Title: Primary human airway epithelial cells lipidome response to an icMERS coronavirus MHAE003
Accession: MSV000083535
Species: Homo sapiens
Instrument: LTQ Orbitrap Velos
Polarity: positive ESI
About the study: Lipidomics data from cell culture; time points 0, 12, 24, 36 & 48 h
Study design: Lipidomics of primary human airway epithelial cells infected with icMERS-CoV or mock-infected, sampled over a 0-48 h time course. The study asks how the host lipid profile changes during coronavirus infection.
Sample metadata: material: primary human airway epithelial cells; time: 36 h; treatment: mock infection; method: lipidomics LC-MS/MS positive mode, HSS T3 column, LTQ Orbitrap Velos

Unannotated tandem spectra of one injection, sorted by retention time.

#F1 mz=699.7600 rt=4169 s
95.0854 | 24;
97.1010 | 24;
109.1012 | 35;
111.1169 | 28;
118.1225 | 85;
119.1257 | 23;
123.1169 | 23;
137.1332 | 25;
580.6374 | 35;
581.6411 | 371;
582.6451 | 999;
681.6867 | 25;
699.7623 | 462

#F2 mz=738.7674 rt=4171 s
439.4947 | 45;
505.8080 | 46;
580.8731 | 448;
606.9294 | 242;
607.9319 | 677;
608.6110 | 45;
612.8901 | 53;
613.8690 | 52;
631.8068 | 137;
640.9737 | 59;
650.9351 | 85;
653.9714 | 61;
667.9357 | 125;
670.0375 | 63;
674.0176 | 123;
676.0497 | 80;
680.9277 | 198;
681.9176 | 133;
682.8184 | 115;
685.9427 | 139;
687.1744 | 49;
689.9199 | 64;
691.9673 | 60;
695.8748 | 46;
703.7502 | 285;
720.0756 | 142;
720.9230 | 999;
721.9424 | 247

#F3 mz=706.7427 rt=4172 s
167.1739 | 22;
184.1521 | 43;
243.2590 | 20;
382.4597 | 39;
549.7791 | 22;
622.8971 | 51;
632.8879 | 38;
646.9106 | 22;
653.8522 | 139;
660.9530 | 23;
671.1102 | 72;
671.9117 | 999;
672.8510 | 38;
674.9408 | 24;
687.9230 | 119;
688.9587 | 347;
689.9084 | 347

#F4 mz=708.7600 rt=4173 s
203.2588 | 56;
367.6544 | 59;
521.8963 | 29;
581.9043 | 46;
610.7086 | 30;
623.8608 | 115;
624.9762 | 43;
635.0024 | 30;
645.9833 | 57;
647.2455 | 35;
647.9315 | 161;
648.8052 | 46;
650.9414 | 38;
652.8866 | 104;
653.8217 | 176;
654.8173 | 33;
656.0021 | 159;
662.0878 | 36;
663.0742 | 115;
663.9309 | 91;
672.0100 | 37;
673.0841 | 140;
673.9250 | 999;
674.8469 | 39;
679.4561 | 29;
689.9335 | 189;
690.9897 | 806;
691.9651 | 705

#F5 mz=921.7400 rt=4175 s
552.8964 | 135;
575.6748 | 199;
576.7970 | 156;
580.9319 | 410;
597.8422 | 78;
598.7592 | 72;
599.7573 | 312;
600.7981 | 310;
601.7366 | 259;
602.7584 | 326;
621.7449 | 89;
622.7686 | 120;
623.7709 | 117;
624.7521 | 122;
625.7455 | 80;
626.8630 | 100;
649.8854 | 57;
650.8614 | 83;
651.8519 | 56;
652.8538 | 79;
862.0549 | 132;
862.9625 | 78;
887.1306 | 118;
888.8521 | 54;
890.0638 | 76;
903.2760 | 189;
904.1543 | 396;
905.0699 | 999

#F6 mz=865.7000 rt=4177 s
95.0855 | 35;
109.1012 | 46;
121.1010 | 29;
123.1166 | 23;
135.1170 | 22;
149.1323 | 20;
161.1321 | 17;
196.0729 | 55;
197.0807 | 750;
198.0840 | 267;
199.0858 | 31;
235.0962 | 23;
237.1116 | 16;
834.6858 | 16;
865.6973 | 999

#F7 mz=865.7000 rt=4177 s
197.1844 | 999;
198.1626 | 367;
237.2815 | 121;
577.6168 | 101;
578.7659 | 99;
580.8629 | 103;
613.8793 | 128;
647.8127 | 133;
655.8849 | 120;
667.8840 | 199;
668.9387 | 267;
669.8741 | 209;
680.9448 | 101;
681.9573 | 107;
686.8187 | 99;
715.8207 | 151;
741.8812 | 129;
755.8546 | 119;
782.9728 | 177;
783.8470 | 384;
806.9346 | 298;
809.9281 | 273;
823.9648 | 102;
832.9788 | 154;
833.9786 | 518;
835.0437 | 217;
847.1711 | 260;
848.0691 | 619

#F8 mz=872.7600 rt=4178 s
95.0857 | 31;
109.1004 | 23;
124.9992 | 37;
184.0731 | 999;
250.8621 | 20;
575.4946 | 44;
590.9232 | 20;
598.4006 | 21;
600.4894 | 28;
704.5284 | 44;
760.5885 | 49;
790.1528 | 20;
816.6465 | 57

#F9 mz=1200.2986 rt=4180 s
512.6176 | 40;
533.9565 | 34;
580.9233 | 234;
596.7117 | 92;
597.7906 | 42;
599.9106 | 39;
607.7042 | 31;
611.7334 | 53;
613.0701 | 90;
613.7909 | 210;
619.9945 | 32;
620.8898 | 999;
622.7873 | 32;
639.6428 | 163;
641.7904 | 132;
661.8312 | 34;
677.9711 | 40;
730.9113 | 42;
845.2500 | 32;
929.7313 | 35;
936.4983 | 34;
1014.1844 | 38;
1068.3282 | 45;
1070.1802 | 32;
1140.6007 | 62;
1173.5798 | 62;
1182.5026 | 148;
1183.2241 | 75

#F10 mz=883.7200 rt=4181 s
550.7175 | 86;
561.7254 | 123;
562.7799 | 233;
563.7040 | 191;
564.7745 | 320;
573.7544 | 79;
574.8589 | 181;
575.7494 | 63;
584.7904 | 93;
586.4926 | 99;
587.6949 | 59;
588.7827 | 142;
598.8048 | 75;
609.7657 | 68;
612.7881 | 139;
613.7522 | 70;
614.7517 | 187;
616.8207 | 59;
625.0085 | 66;
824.0883 | 170;
825.2732 | 60;
826.1473 | 107;
828.1012 | 82;
848.1317 | 114;
849.0709 | 374;
865.2802 | 291;
866.1146 | 999;
867.0264 | 916

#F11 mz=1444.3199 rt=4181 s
698.0028 | 257;
763.0621 | 251;
795.9915 | 218;
805.0264 | 184;
823.0488 | 237;
840.6147 | 296;
858.0214 | 243;
859.8508 | 227;
864.2714 | 328;
865.3551 | 184;
950.4005 | 205;
1083.4080 | 316;
1105.5516 | 195;
1106.3409 | 221;
1177.3796 | 207;
1193.4154 | 214;
1198.6626 | 273;
1268.4344 | 151;
1286.9327 | 237;
1310.5383 | 197;
1316.3868 | 167;
1348.9049 | 175;
1359.3912 | 253;
1385.8217 | 153;
1394.5676 | 156;
1412.8409 | 344;
1426.5137 | 999;
1427.4673 | 163

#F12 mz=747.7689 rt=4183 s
184.1455 | 67;
424.5042 | 22;
479.7582 | 21;
551.8529 | 21;
553.8666 | 43;
605.0930 | 22;
606.8784 | 170;
673.9771 | 57;
687.8312 | 62;
690.0096 | 35;
690.9424 | 22;
691.8832 | 48;
702.9706 | 48;
704.0056 | 21;
705.1353 | 24;
705.9130 | 52;
711.9973 | 126;
713.1245 | 37;
713.9823 | 22;
716.0480 | 72;
718.0833 | 21;
720.1416 | 22;
728.9512 | 116;
730.0044 | 999;
731.0811 | 146

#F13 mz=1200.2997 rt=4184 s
267.1747 | 24;
281.2763 | 31;
341.1284 | 35;
355.2822 | 84;
429.2878 | 106;
503.2756 | 53;
580.8541 | 523;
581.9865 | 40;
595.0550 | 40;
597.5908 | 44;
604.7258 | 24;
606.9323 | 20;
608.9935 | 24;
614.7765 | 27;
615.7029 | 51;
617.7869 | 21;
620.9413 | 40;
621.9794 | 102;
622.9126 | 999;
641.8408 | 279;
650.9851 | 105;
679.0967 | 88;
863.8978 | 21;
1170.3301 | 108;
1184.4233 | 70;
1185.5824 | 27

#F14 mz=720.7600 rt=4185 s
184.1078 | 56;
227.2425 | 27;
479.4397 | 34;
535.7444 | 26;
563.8134 | 23;
577.7068 | 26;
579.7685 | 38;
647.0048 | 42;
660.9131 | 45;
661.9926 | 34;
662.9805 | 44;
663.9540 | 111;
664.8562 | 61;
667.9486 | 49;
674.9502 | 40;
677.9249 | 25;
684.0817 | 24;
685.1045 | 84;
685.9509 | 373;
687.9052 | 25;
688.9525 | 47;
691.0951 | 42;
691.9724 | 35;
692.9062 | 33;
701.9684 | 255;
702.9666 | 725;
703.9073 | 999;
704.6726 | 23

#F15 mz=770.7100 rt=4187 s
468.5374 | 23;
497.5881 | 525;
498.2673 | 23;
523.6445 | 228;
524.6519 | 816;
525.6429 | 999;
551.6710 | 28;
552.6660 | 131;
553.6760 | 168;
629.7106 | 45;
752.0326 | 56;
752.9442 | 96

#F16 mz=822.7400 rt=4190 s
521.6995 | 291;
522.7072 | 897;
523.6902 | 884;
524.6147 | 33;
547.6970 | 46;
548.7109 | 149;
549.7303 | 421;
550.7344 | 822;
551.7053 | 999;
552.4442 | 67;
575.7493 | 149;
576.7579 | 591;
577.7418 | 754;
578.6854 | 38;
579.7734 | 25;
590.8802 | 21;
603.8693 | 25;
604.8003 | 86;
605.7814 | 148;
636.9503 | 43;
805.2805 | 68;
806.0145 | 564;
806.7020 | 27

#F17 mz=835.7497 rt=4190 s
109.0323 | 31;
109.1012 | 44;
307.2093 | 22;
392.3200 | 32;
429.2640 | 32;
471.3013 | 29;
485.3156 | 64;
493.8486 | 29;
499.3331 | 49;
508.9300 | 29;
513.3461 | 41;
527.3660 | 45;
541.3833 | 70;
555.3952 | 57;
569.4025 | 58;
583.4192 | 37;
597.4439 | 40;
652.5974 | 52;
653.4974 | 39;
667.5221 | 62;
698.9384 | 35;
723.5826 | 999;
779.6453 | 903;
816.8832 | 72

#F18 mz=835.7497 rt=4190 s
521.7915 | 23;
549.7059 | 21;
563.8107 | 21;
564.8499 | 22;
583.7793 | 24;
625.7717 | 30;
653.7959 | 26;
723.8358 | 78;
776.8523 | 28;
779.8654 | 999;
780.7815 | 42;
817.2378 | 49;
818.2396 | 105;
819.1272 | 53

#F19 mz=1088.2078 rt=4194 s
473.4766 | 86;
475.0657 | 73;
486.7178 | 80;
487.5826 | 89;
508.8082 | 96;
524.7780 | 92;
527.5859 | 137;
661.6527 | 98;
705.1472 | 103;
736.8296 | 113;
748.3822 | 88;
763.8563 | 84;
765.5920 | 69;
776.0100 | 74;
791.6160 | 72;
799.0795 | 74;
894.7147 | 93;
931.8420 | 144;
956.1886 | 96;
1000.2822 | 137;
1012.2667 | 69;
1028.3293 | 310;
1030.3054 | 240;
1053.1656 | 189;
1058.2388 | 123;
1070.2866 | 999;
1071.1925 | 236;
1076.1007 | 83

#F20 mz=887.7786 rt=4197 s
106.9142 | 152;
109.1014 | 266;
136.9635 | 133;
138.0766 | 133;
184.0728 | 999;
203.2394 | 116;
215.9895 | 115;
299.1393 | 129;
431.2259 | 108;
457.9375 | 112;
631.5214 | 163;
633.5434 | 263

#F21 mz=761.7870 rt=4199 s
124.9997 | 33;
184.0732 | 999;
185.0768 | 130

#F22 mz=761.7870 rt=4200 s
184.1131 | 553;
185.0979 | 118;
477.6548 | 68;
506.6191 | 39;
702.0509 | 67;
703.9662 | 83;
704.9189 | 74;
705.9615 | 261;
716.9714 | 48;
726.1195 | 89;
727.0901 | 76;
727.9896 | 43;
734.0294 | 40;
743.1747 | 233;
744.0210 | 999;
744.9890 | 208

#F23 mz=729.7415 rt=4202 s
390.4181 | 81;
391.4446 | 63;
491.6614 | 80;
501.6532 | 32;
505.6655 | 65;
519.7054 | 89;
533.7172 | 74;
543.7300 | 25;
547.7207 | 74;
561.7426 | 69;
571.7923 | 27;
575.7812 | 64;
589.7256 | 91;
603.8421 | 73;
613.9143 | 35;
617.8269 | 49;
627.8945 | 35;
631.8439 | 53;
645.8545 | 72;
659.8995 | 38;
669.8518 | 54;
671.9148 | 75;
673.8564 | 73;
683.9712 | 33;
693.9260 | 99;
710.9717 | 138;
711.9635 | 999;
712.9894 | 53

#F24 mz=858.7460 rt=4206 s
521.6306 | 24;
533.6434 | 27;
535.6739 | 239;
545.7526 | 26;
547.6702 | 37;
549.6741 | 379;
559.6657 | 304;
561.6853 | 224;
563.7373 | 357;
573.6658 | 246;
575.7147 | 140;
585.6990 | 60;
587.7343 | 187;
589.7301 | 999;
590.7353 | 27;
591.7838 | 29;
599.7410 | 47;
601.7303 | 96;
602.7300 | 38;
603.7530 | 277;
613.7600 | 46;
615.7186 | 42;
802.0610 | 30;
803.0358 | 24;
823.9625 | 123;
840.1189 | 92;
841.1108 | 174;
841.9952 | 618

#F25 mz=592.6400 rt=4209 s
270.3408 | 392;
574.8214 | 999

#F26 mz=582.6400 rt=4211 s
563.9284 | 999;
564.9070 | 139

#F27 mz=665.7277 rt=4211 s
106.9165 | 8;
171.1172 | 47;
213.0610 | 6;
224.0673 | 6;
227.1787 | 26;
300.3254 | 52;
301.3298 | 24;
328.3578 | 9;
338.3790 | 13;
339.3810 | 9;
352.3931 | 59;
353.3964 | 25;
356.3885 | 144;
357.3913 | 80;
386.9894 | 6;
472.8643 | 6;
486.1943 | 7;
575.4792 | 6;
581.6351 | 20;
582.6365 | 7;
619.6683 | 8;
646.7226 | 22;
647.7330 | 19;
665.7364 | 999

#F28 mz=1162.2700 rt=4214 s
563.6336 | 21;
580.6392 | 495;
581.6420 | 999;
582.6456 | 530

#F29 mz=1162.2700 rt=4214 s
580.8386 | 473;
581.8377 | 999;
582.8109 | 522;
583.5526 | 27

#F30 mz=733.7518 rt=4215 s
156.1945 | 151;
184.1347 | 149;
422.6551 | 47;
425.4475 | 34;
578.8738 | 118;
619.9617 | 40;
620.8535 | 78;
634.8453 | 36;
635.8846 | 23;
673.9149 | 53;
674.9438 | 34;
675.7777 | 56;
676.8660 | 45;
677.9023 | 246;
686.9595 | 59;
688.0797 | 33;
690.0308 | 44;
691.9120 | 27;
696.9927 | 144;
698.0001 | 103;
699.0618 | 53;
701.0516 | 24;
704.9781 | 31;
706.0316 | 48;
714.9547 | 533;
715.9617 | 999;
716.8978 | 414;
717.6985 | 40
